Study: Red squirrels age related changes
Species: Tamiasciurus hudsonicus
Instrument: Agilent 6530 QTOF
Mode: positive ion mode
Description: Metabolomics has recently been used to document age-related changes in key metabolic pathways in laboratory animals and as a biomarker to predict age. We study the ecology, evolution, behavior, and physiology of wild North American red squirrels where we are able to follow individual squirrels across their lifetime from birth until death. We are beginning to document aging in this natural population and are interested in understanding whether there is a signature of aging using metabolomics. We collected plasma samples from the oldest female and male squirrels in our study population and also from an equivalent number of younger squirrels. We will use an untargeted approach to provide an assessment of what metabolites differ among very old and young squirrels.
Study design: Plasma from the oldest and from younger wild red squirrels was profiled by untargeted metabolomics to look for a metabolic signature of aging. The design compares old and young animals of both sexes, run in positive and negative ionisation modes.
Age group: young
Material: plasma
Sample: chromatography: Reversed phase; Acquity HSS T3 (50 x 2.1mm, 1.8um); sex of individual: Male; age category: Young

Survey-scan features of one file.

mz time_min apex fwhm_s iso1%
257.171 17.17 4.7e3 6 16
183.175 17.17 2.5e3 5 -
223.167 17.18 9.8e3 5 15
274.275 17.19 1.1e4 5 21
259.094 17.21 3.1e3 3 -
353.231 17.22 7.8e3 11 23
295.225 17.22 3.1e3 5 -
361.189 17.23 2.5e3 7 -
239.162 17.24 4.8e3 6 12
199.170 17.24 3.7e3 5 17
140.994 17.24 2.8e3 6 -
325.200 17.25 3.5e3 6 24
443.233 17.27 2.4e3 5 -
140.991 17.28 2.6e3 5 -
185.153 17.28 3.2e3 7 -
207.136 17.29 3.5e3 7 19
193.122 17.31 3.2e3 4 -
516.262 17.35 3.6e3 5 36
349.202 17.35 3.5e3 6 -
371.185 17.36 3.4e3 4 28
140.990 17.36 2.9e3 3 -
140.994 17.40 2.6e3 11 -
139.966 17.42 3.1e3 42 -
343.180 17.44 4.3e3 5 -
359.221 17.44 3.3e3 7 -
301.210 17.45 2.5e3 6 -
300.200 17.46 5.8e3 5 -
343.177 17.46 4.4e3 10 -
207.138 17.46 2.3e3 7 -
230.248 17.47 7.8e3 5 20
223.167 17.48 1.3e4 5 15
201.184 17.48 4.9e3 5 -
183.174 17.48 4.3e3 5 13
279.056 17.53 5.8e3 6 19
480.239 17.53 3.5e3 5 30
137.542 17.53 3.1e3 6 -
158.055 17.54 1.4e4 6 23
234.590 17.54 5.5e3 4 -
217.086 17.54 4.9e3 6 -
312.067 17.54 2.7e3 5 -
149.060 17.55 1.1e4 6 15
311.214 17.55 6.1e3 5 -
193.125 17.55 2.6e3 3 -
326.044 17.56 2.6e3 7 -
357.205 17.58 3.2e3 6 24
277.179 17.59 3.7e3 5 -
290.269 17.60 1.4e4 5 19
96.962 17.61 4.0e3 374 -
386.291 17.62 1.5e4 5 22
274.275 17.62 4.0e3 6 -
143.961 17.63 7.9e3 14 -
405.226 17.63 2.7e3 17 -
390.285 17.63 1.3e4 6 26
271.226 17.63 3.2e3 11 -
311.219 17.64 5.9e3 4 -
143.032 17.64 2.4e3 136 -
253.215 17.64 2.4e3 9 -
334.296 17.68 3.5e3 5 -
409.165 17.68 2.8e3 5 21
139.966 17.72 3.5e3 62 -
186.985 17.72 3.1e3 72 -
172.170 17.73 1.1e4 5 14
167.067 17.73 2.8e3 6 -
541.226 17.74 6.0e3 4 25
249.183 17.74 5.4e3 5 14
149.004 17.76 2.9e3 65 -
343.204 17.77 2.5e3 5 -
140.995 17.79 2.8e3 5 -
143.962 17.80 7.7e3 12 -
140.993 17.80 2.6e3 6 -
355.190 17.82 3.9e3 5 27
315.198 17.82 3.9e3 6 23
344.280 17.83 8.1e3 5 24
279.102 17.83 4.1e3 5 27
622.336 17.83 3.7e3 5 33
217.158 17.83 2.5e3 4 -
295.192 17.84 6.1e3 5 28
317.195 17.85 5.4e3 6 -
143.959 17.86 7.3e3 4 -
357.204 17.86 3.8e3 8 28
230.248 17.88 8.2e3 6 19
515.299 17.88 2.4e3 5 49
129.983 17.90 2.7e3 43 -
743.310 17.91 2.4e3 4 39
186.987 17.94 3.0e3 4 -
273.147 17.96 6.1e3 5 15
233.154 17.96 5.2e3 5 21
271.132 17.97 1.3e4 5 21
249.150 17.97 1.1e4 5 20
269.175 17.98 1.0e4 5 20
251.165 17.98 8.8e3 5 16
231.139 17.98 4.4e3 5 24
344.227 17.99 3.2e3 6 -
221.152 18.00 4.6e3 6 -
453.300 18.02 3.5e3 5 -
435.289 18.03 5.8e3 5 40
820.830 18.03 6.7e3 6 51
824.570 18.03 6.1e3 5 69
824.820 18.03 5.8e3 5 21
820.580 18.03 5.7e3 5 90
409.259 18.03 5.3e3 5 30
820.332 18.03 3.2e3 6 -
824.321 18.03 3.2e3 5 83
118.086 18.03 2.6e3 180 -
828.314 18.03 2.5e3 7 108
519.329 18.04 7.9e3 5 33
828.562 18.04 2.8e3 6 87
479.334 18.05 4.1e3 6 44
622.336 18.05 2.7e3 6 43
356.280 18.06 5.1e3 5 32
126.978 18.08 9.2e3 600 -
209.153 18.08 2.7e3 8 -
280.190 18.11 2.9e3 4 -
231.136 18.12 6.5e3 6 14
351.215 18.12 5.5e3 6 25
311.221 18.13 3.2e3 7 25
267.159 18.13 4.5e3 4 19
566.354 18.15 3.8e3 6 31
129.128 18.15 3.3e3 5 -
309.204 18.17 5.5e3 6 19
140.994 18.18 2.7e3 8 -
297.188 18.26 4.6e3 5 23
355.189 18.26 3.5e3 5 -
225.148 18.27 7.9e3 5 17
359.220 18.28 3.5e3 6 22
287.157 18.29 2.4e3 4 -
357.204 18.30 9.3e3 6 22
335.221 18.31 4.2e3 8 -
289.143 18.32 5.0e3 5 25
149.060 18.33 5.9e3 5 14
235.137 18.33 3.9e3 3 -
317.211 18.33 3.4e3 7 23
315.125 18.33 2.4e3 5 -
111.117 18.33 4.9e3 5 -
199.169 18.34 5.7e3 5 -
207.136 18.36 3.9e3 5 -
519.330 18.38 3.8e3 5 33
497.348 18.38 3.7e3 4 -
616.178 18.43 1.2e4 5 45
143.961 18.43 8.6e3 44 -
183.138 18.43 4.4e3 6 -
195.104 18.44 3.2e3 34 -
309.204 18.46 4.6e3 7 22
140.994 18.48 2.8e3 11 -
477.300 18.53 9.5e3 5 30
560.264 18.54 6.2e3 8 36
469.186 18.54 5.6e3 3 31
572.226 18.54 2.4e3 6 36
554.248 18.55 1.4e4 8 34
462.268 18.55 8.7e3 9 38
516.294 18.55 7.8e3 7 37
335.222 18.55 6.9e3 6 24
317.211 18.55 5.1e3 6 -
585.231 18.55 3.1e3 4 37
297.115 18.55 2.7e3 5 -
297.207 18.55 2.4e3 5 -
285.104 18.56 7.7e3 6 26
570.219 18.56 5.9e3 9 -
254.085 18.56 5.2e3 6 -
371.220 18.56 4.2e3 5 -
569.213 18.56 4.0e3 9 -
331.228 18.56 3.3e3 5 -
367.244 18.56 2.9e3 15 31
533.325 18.57 5.1e3 8 32
771.410 18.57 4.4e3 5 59
295.113 18.58 4.5e3 5 22
404.302 18.58 1.2e4 6 28
119.087 18.58 4.8e3 5 10
313.093 18.58 4.6e3 6 -
261.184 18.58 4.3e3 5 19
419.215 18.58 2.7e3 5 -
149.096 18.58 2.6e3 6 -
851.399 18.59 1.5e4 4 52
454.244 18.59 1.4e4 5 27
460.266 18.59 9.2e3 4 -
302.216 18.59 6.6e3 5 31
227.085 18.59 5.4e3 5 35
535.263 18.59 4.2e3 4 31
419.207 18.59 2.9e3 4 -
818.503 18.59 2.4e3 3 46
446.255 18.60 8.1e3 5 -
453.169 18.60 4.7e3 5 -
418.260 18.61 2.6e3 4 -
140.989 18.65 2.8e3 4 -
285.148 18.66 3.0e3 3 -
239.163 18.68 3.4e3 5 -
301.217 18.68 2.7e3 6 -
199.170 18.69 3.5e3 6 -
279.231 18.70 3.2e3 4 -
140.994 18.70 2.6e3 8 -
337.235 18.71 5.1e3 6 21
530.276 18.72 7.8e3 4 31
343.225 18.73 4.5e3 7 26
149.004 18.76 2.5e3 66 -
479.316 18.77 3.8e3 5 -
519.330 18.77 2.5e3 5 -
492.273 18.78 1.2e4 7 30
470.289 18.78 9.9e3 8 27
469.284 18.78 1.1e4 9 -
277.180 18.78 4.2e3 5 27
